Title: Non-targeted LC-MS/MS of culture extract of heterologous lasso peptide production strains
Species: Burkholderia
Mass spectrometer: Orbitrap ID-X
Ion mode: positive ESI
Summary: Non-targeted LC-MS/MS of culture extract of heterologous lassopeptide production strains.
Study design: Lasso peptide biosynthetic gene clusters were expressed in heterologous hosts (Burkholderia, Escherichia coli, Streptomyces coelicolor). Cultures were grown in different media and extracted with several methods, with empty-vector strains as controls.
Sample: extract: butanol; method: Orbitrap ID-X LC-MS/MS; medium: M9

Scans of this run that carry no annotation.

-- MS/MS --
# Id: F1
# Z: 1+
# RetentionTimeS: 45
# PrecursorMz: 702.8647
m/z, Int.
226.9571, 100
158.9678, 41
90.9786, 32
362.9357, 20
226.9292, 10
430.9256, 9
90.9714, 5
226.9168, 4
226.9852, 3
294.9470, 2

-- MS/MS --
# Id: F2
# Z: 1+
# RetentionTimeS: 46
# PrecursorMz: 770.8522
m/z, Int.
226.9517, 100
158.9642, 35
362.9263, 24
430.9141, 20
90.9767, 19
294.9395, 2

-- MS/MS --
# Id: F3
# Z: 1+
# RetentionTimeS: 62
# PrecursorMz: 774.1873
m/z, Int.
457.1276, 100
518.1439, 31
444.1428, 22
676.2153, 12
696.4606, 11
215.1772, 10
231.0318, 10
105.9897, 6

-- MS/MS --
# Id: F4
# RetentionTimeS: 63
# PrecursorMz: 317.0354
m/z, Int.
196.9930, 100
166.9823, 13
178.9825, 11
152.0706, 11
140.9667, 11
239.0041, 11
168.9981, 10
156.9969, 7
154.9428, 6

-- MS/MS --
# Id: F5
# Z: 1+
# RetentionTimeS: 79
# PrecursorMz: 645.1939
m/z, Int.
283.1226, 100
265.1115, 29
122.0708, 14
144.0473, 13
139.0976, 2
81.0443, 2

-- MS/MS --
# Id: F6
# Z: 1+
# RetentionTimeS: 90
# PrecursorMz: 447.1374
m/z, Int.
122.0720, 100
281.1098, 54
315.0979, 40
167.0941, 37
253.1142, 35
314.0900, 31
149.0831, 31
123.0800, 28
447.1415, 24
110.0719, 23
115.0220, 23
124.0877, 17
139.0989, 16
429.1309, 14
154.0451, 9
270.0930, 9
137.0831, 6
221.1404, 5
288.1045, 5
203.0531, 4
156.0596, 4

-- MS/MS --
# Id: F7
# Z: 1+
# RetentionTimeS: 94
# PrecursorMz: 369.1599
m/z, Int.
122.0721, 100
139.0989, 44
123.0799, 25
117.0376, 18
81.0452, 12
369.1628, 12
167.0941, 10
129.0378, 4

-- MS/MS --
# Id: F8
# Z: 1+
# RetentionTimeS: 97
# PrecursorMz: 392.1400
m/z, Int.
122.0712, 100
234.9922, 25
278.9826, 22
149.0234, 16
250.9866, 15
150.0266, 7
308.2943, 7

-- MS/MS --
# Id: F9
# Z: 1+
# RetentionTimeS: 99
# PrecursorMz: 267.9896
m/z, Int.
136.0628, 100
204.0840, 24
55.9347, 23
180.9948, 23
199.0056, 15
113.9645, 14
267.9915, 11
128.9516, 8
224.0012, 8
177.0605, 7
122.0720, 6
96.9615, 5
72.9375, 5
203.0804, 4
150.0558, 4
114.9721, 4
98.0604, 4
90.9482, 4
81.0454, 4
123.0799, 4
176.0569, 3
205.9901, 3
107.9513, 2
110.0720, 2
190.0882, 2
123.0680, 2

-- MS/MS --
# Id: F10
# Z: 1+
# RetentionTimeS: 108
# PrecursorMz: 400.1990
m/z, Int.
147.0927, 100
268.1585, 15
122.0720, 11
152.0718, 9
279.1366, 5
150.0554, 3
110.0719, 3
206.8033, 3
349.3699, 2

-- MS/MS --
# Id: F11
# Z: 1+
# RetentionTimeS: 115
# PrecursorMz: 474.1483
m/z, Int.
122.0721, 100
474.1531, 18
315.1009, 15
115.0220, 11
123.0799, 9
167.0940, 8
124.0879, 7
110.0720, 7
156.0602, 6
139.0988, 6
81.0453, 4
253.1145, 4
194.0499, 3
192.0347, 3
149.0834, 3
281.1106, 3

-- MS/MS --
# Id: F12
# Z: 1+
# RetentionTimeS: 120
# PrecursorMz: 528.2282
m/z, Int.
228.1029, 100
122.0715, 40
528.2307, 25
260.0753, 22
229.1106, 21
510.2187, 21
389.1535, 20
283.1227, 16
265.1123, 14
362.1435, 13
278.0860, 10
344.1355, 9
200.1072, 8
78.9096, 6
239.1961, 5
